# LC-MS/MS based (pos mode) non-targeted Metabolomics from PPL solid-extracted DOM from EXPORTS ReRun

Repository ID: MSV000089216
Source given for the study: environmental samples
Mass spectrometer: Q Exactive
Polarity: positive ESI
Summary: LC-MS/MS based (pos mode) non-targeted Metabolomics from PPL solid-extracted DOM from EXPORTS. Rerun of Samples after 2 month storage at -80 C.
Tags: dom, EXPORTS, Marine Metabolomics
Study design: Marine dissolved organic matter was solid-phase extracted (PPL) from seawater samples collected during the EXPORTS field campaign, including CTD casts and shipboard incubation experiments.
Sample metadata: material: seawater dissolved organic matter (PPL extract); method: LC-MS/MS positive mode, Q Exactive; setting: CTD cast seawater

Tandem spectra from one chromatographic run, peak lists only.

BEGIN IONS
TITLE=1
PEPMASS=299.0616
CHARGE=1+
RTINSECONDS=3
285.028 100
299.063 86
268.995 59
220.124 45
91.058 27
73.047 27
225.042 17
53.060 16
283.031 16
END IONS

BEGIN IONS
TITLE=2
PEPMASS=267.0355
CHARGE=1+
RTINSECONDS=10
73.047 100
91.058 96
229.001 37
224.168 29
265.022 27
267.032 22
252.983 20
59.088 14
193.086 14
225.042 13
135.848 12
57.071 11
END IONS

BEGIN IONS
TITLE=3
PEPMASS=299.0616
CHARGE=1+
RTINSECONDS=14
299.061 100
285.027 84
268.997 33
73.047 16
211.934 16
225.936 15
91.058 15
109.141 14
END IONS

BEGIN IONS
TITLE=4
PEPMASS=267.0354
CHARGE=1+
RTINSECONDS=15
73.048 100
91.058 66
229.001 33
267.032 22
265.018 21
240.945 17
175.076 16
END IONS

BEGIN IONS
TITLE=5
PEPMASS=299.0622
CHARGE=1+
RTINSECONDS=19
299.061 100
283.030 19
281.051 10
266.998 6
73.047 4
133.839 4
END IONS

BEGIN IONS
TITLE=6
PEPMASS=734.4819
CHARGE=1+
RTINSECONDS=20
74.097 100
185.159 50
183.162 50
147.186 15
294.226 4
184.165 3
END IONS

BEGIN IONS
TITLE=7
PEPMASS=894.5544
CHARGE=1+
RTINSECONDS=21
183.162 100
74.097 83
185.159 30
403.291 25
147.186 17
401.294 16
292.228 6
405.290 5
294.224 5
303.344 3
END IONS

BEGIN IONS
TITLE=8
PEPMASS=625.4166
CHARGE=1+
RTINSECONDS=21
74.097 100
185.159 37
183.162 23
147.185 10
END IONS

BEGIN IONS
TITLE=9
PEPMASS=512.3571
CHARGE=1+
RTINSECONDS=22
74.097 100
183.162 27
185.159 10
147.186 7
303.318 5
END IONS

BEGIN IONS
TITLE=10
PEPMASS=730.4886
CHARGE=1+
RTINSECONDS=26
74.097 100
183.162 88
185.159 18
147.186 13
292.228 5
END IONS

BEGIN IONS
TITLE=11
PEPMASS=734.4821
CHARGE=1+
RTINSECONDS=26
74.097 100
183.162 54
185.159 52
147.185 14
75.100 3
184.166 3
END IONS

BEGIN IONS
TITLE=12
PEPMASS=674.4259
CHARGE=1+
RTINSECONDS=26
74.097 100
183.162 82
216.921 23
216.894 16
185.159 15
147.185 12
303.345 5
303.314 5
292.226 5
374.872 4
94.059 4
221.848 4
157.991 4
209.191 4
END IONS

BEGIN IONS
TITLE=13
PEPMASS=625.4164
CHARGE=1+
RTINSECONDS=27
74.097 100
185.159 36
183.162 27
147.186 9
303.322 6
END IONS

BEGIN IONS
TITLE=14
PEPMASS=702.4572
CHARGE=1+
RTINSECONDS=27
74.097 100
183.162 87
185.158 12
147.185 12
303.321 11
130.063 5
END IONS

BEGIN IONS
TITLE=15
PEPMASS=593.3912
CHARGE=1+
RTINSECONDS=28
74.097 100
183.162 46
303.320 13
147.185 12
185.159 7
243.209 7
224.965 6
91.058 6
317.194 6
87.895 5
96.007 5
END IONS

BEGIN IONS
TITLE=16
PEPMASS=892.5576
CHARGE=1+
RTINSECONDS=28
183.162 100
74.097 60
401.293 25
403.291 15
185.160 14
147.186 13
292.228 11
303.335 7
END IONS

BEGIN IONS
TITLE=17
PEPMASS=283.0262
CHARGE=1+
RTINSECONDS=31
218.984 100
232.015 16
260.010 14
190.989 10
219.985 9
200.973 8
259.965 6
END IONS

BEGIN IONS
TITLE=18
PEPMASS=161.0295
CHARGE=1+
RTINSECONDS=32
133.035 100
161.030 75
151.045 50
103.024 22
137.998 14
119.988 13
121.035 10
105.003 6
115.024 6
85.014 5
86.993 5
131.019 4
133.065 3
101.977 3
END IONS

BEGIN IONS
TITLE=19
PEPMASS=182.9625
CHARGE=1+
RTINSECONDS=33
162.994 100
134.999 57
153.009 32
116.989 20
144.983 14
172.978 11
98.978 8
160.082 8
126.973 4
104.020 4
END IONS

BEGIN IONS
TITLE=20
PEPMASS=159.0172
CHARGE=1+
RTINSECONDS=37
136.001 100
117.991 84
99.980 24
58.954 12
154.012 12
159.017 4
END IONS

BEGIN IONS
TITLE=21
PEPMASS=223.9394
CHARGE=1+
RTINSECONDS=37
200.923 100
128.019 70
218.934 69
223.939 26
218.984 18
146.030 17
110.009 13
86.993 13
130.017 13
68.983 11
100.025 8
190.989 8
105.004 6
82.014 6
END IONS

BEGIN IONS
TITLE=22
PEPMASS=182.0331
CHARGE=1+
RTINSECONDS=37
117.991 100
136.001 100
99.980 28
58.954 13
159.017 11
141.007 7
163.938 3
END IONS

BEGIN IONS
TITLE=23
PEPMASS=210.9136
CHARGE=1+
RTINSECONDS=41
82.945 100
188.058 29
128.020 19
160.064 16
80.948 12
182.957 9
111.846 7
206.069 7
56.981 6
168.809 5
108.886 5
END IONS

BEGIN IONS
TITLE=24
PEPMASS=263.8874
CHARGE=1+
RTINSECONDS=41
64.016 100
80.948 15
164.920 14
82.945 9
237.790 5
END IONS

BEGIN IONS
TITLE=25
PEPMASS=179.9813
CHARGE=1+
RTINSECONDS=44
100.025 100
118.035 48
82.014 33
179.981 31
174.976 5
156.965 4
END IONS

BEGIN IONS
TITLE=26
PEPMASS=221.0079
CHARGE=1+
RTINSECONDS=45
197.992 100
179.981 47
100.025 41
118.035 22
82.014 18
216.003 8
175.076 8
136.046 5
91.058 5
80.948 4
73.047 3
END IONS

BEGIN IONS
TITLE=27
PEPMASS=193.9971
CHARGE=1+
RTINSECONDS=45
100.025 100
118.035 44
179.981 40
82.014 39
188.991 13
74.097 10
96.996 7
91.024 7
170.981 4
176.110 3
73.014 3
END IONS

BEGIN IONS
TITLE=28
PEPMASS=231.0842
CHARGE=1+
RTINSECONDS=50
231.084 100
196.133 9
100.076 8
214.122 6
199.057 5
128.070 4
58.066 3
84.045 3
60.045 3
213.123 3
185.060 3
112.076 3
97.077 3
51.064 2
END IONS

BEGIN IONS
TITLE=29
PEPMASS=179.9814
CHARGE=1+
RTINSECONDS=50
100.025 100
118.035 48
82.014 39
179.981 33
174.976 5
END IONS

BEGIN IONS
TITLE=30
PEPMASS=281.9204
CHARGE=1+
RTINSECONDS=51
64.016 100
74.097 11
264.160 9
264.128 8
264.087 7
178.085 7
100.075 6
169.219 5
END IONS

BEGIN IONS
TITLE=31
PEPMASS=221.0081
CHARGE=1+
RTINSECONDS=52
197.992 100
179.981 52
100.025 42
82.014 21
118.035 18
175.075 11
73.047 7
91.057 6
203.116 5
216.001 4
136.045 4
197.971 3
202.996 3
END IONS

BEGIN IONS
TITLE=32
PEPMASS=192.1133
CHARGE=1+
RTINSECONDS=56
192.113 100
174.090 4
174.128 3
164.107 3
128.019 2
168.940 2
136.075 2
169.034 2
146.029 2
138.152 2
146.097 2
109.903 2
69.979 2
181.992 2
END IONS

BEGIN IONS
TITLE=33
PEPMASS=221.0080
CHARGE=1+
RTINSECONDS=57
197.992 100
179.981 51
100.025 40
82.014 19
118.035 17
175.074 11
73.047 9
91.057 8
203.117 6
147.080 5
216.002 5
202.997 5
136.045 4
221.007 4
END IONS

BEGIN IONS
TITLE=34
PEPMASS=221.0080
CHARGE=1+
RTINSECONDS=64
197.992 100
179.981 54
203.083 38
100.025 36
175.074 24
218.899 21
118.036 20
82.015 19
171.050 16
91.058 16
73.047 16
147.080 8
203.117 8
207.027 7
END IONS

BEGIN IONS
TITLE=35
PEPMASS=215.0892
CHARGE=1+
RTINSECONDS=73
215.089 100
74.097 16
197.093 14
58.066 13
139.086 10
128.071 9
173.095 9
122.060 9
112.040 9
142.004 8
70.066 8
151.075 8
98.061 7
179.951 7
END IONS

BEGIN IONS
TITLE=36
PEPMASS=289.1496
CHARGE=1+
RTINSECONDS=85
289.151 100
74.097 4
88.076 4
58.066 3
271.139 3
70.065 3
203.083 3
187.076 2
142.087 2
271.108 2
199.113 2
243.106 2
81.071 2
169.101 2
END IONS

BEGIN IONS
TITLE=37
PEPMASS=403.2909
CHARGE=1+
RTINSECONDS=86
74.097 100
221.880 19
183.162 9
400.756 6
176.123 5
END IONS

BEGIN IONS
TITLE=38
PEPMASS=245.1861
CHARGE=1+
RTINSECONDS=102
114.092 100
228.159 99
100.076 73
245.188 60
132.102 51
115.076 42
69.071 18
219.259 14
96.081 14
199.075 11
227.175 10
86.061 9
74.097 8
79.055 7
END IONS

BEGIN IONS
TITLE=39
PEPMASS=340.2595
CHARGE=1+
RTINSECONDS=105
114.092 100
340.257 83
96.081 63
209.165 60
227.176 51
322.249 34
113.108 23
69.071 16
74.097 11
322.089 8
226.191 8
276.087 6
228.159 6
79.054 5
END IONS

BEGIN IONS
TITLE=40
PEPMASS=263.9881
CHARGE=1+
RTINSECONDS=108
246.961 100
120.057 58
END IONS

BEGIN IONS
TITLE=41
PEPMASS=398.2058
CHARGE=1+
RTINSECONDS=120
303.132 100
285.166 46
74.097 29
267.155 28
208.059 27
285.122 19
190.047 7
END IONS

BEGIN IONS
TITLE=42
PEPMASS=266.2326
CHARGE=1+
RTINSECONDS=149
74.097 100
57.071 11
234.113 11
248.125 8
192.102 5
220.096 5
248.092 5
107.086 4
206.117 3
206.081 3
END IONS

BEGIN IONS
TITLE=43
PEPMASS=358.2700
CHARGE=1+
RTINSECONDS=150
114.092 100
358.267 94
74.097 67
228.159 60
245.186 31
227.175 26
341.244 22
96.081 16
132.102 14
209.165 13
340.258 11
69.070 8
103.039 8
340.085 7
END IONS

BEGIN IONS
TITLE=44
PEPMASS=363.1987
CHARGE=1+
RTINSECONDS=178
363.197 100
331.128 11
317.147 10
345.142 10
74.097 8
299.129 7
185.096 6
243.101 6
157.101 6
215.106 6
271.098 6
257.081 6
229.085 5
271.133 5
END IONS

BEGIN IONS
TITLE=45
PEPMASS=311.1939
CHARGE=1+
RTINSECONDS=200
311.195 100
114.091 19
181.106 16
219.101 16
180.103 14
205.085 13
152.107 13
177.091 12
159.081 11
153.110 10
163.075 10
247.097 10
201.091 10
145.101 10
END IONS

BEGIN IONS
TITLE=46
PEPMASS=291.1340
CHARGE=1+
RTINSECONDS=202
124.076 100
245.129 88
291.132 69
114.092 33
115.095 15
168.066 12
273.117 12
199.112 11
157.101 11
246.113 11
227.106 11
203.107 10
231.102 10
131.086 10
END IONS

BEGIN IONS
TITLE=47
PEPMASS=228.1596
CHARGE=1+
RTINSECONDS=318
114.092 100
228.158 60
196.133 46
178.123 28
69.071 15
100.076 14
112.076 14
96.081 7
132.102 5
168.138 5
115.076 4
97.065 3
END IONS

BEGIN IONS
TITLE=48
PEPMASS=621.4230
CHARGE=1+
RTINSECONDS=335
74.097 100
183.162 49
147.186 11
185.160 11
END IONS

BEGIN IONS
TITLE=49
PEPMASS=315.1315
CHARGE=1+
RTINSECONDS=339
135.053 100
315.128 59
193.094 23
269.152 9
74.097 7
297.148 7
227.142 6
269.116 6
143.085 6
183.116 6
255.137 6
195.115 6
199.110 6
114.091 5
END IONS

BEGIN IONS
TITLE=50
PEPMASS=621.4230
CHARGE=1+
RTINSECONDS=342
74.097 100
183.162 50
217.186 15
147.185 11
185.159 10
303.331 3
END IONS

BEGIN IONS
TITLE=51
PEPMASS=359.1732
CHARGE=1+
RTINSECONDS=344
114.092 100
214.099 85
118.042 21
144.021 12
96.081 4
253.123 3
END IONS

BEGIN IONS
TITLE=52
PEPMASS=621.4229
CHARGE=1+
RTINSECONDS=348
74.097 100
183.162 50
185.159 14
147.185 9
END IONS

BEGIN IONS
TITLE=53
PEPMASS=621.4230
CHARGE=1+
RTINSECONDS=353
74.097 100
183.162 50
185.160 13
147.186 11
216.961 7
END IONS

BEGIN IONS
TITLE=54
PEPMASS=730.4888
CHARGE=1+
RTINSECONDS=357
74.097 100
183.162 62
185.159 13
147.186 8
303.347 7
126.994 6
114.091 5
695.480 5
56.921 5
162.925 5
END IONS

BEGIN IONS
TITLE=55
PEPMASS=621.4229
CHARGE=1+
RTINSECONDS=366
74.097 100
183.162 49
185.159 12
147.186 9
END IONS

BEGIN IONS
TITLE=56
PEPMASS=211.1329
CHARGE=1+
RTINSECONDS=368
123.081 100
211.132 85
153.091 84
111.044 21
71.050 19
151.112 17
125.096 15
165.127 13
193.141 10
193.121 9
107.086 7
95.085 7
69.070 6
141.090 5
END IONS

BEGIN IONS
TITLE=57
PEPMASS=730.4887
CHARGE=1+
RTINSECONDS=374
74.097 100
183.162 84
185.159 16
147.186 13
218.186 6
292.227 6
END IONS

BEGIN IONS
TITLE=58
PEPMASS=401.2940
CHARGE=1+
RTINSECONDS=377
74.097 100
216.960 18
183.163 9
114.092 4
195.117 3
303.327 3
223.111 3
242.174 3
309.149 3
END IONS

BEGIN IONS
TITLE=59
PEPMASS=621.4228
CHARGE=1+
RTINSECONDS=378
74.097 100
183.162 58
185.159 13
147.186 9
303.325 4
END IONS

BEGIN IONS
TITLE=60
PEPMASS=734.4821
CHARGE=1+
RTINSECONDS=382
74.097 100
183.162 51
185.159 49
147.185 10
303.331 6
184.165 4
403.294 3
186.164 3
END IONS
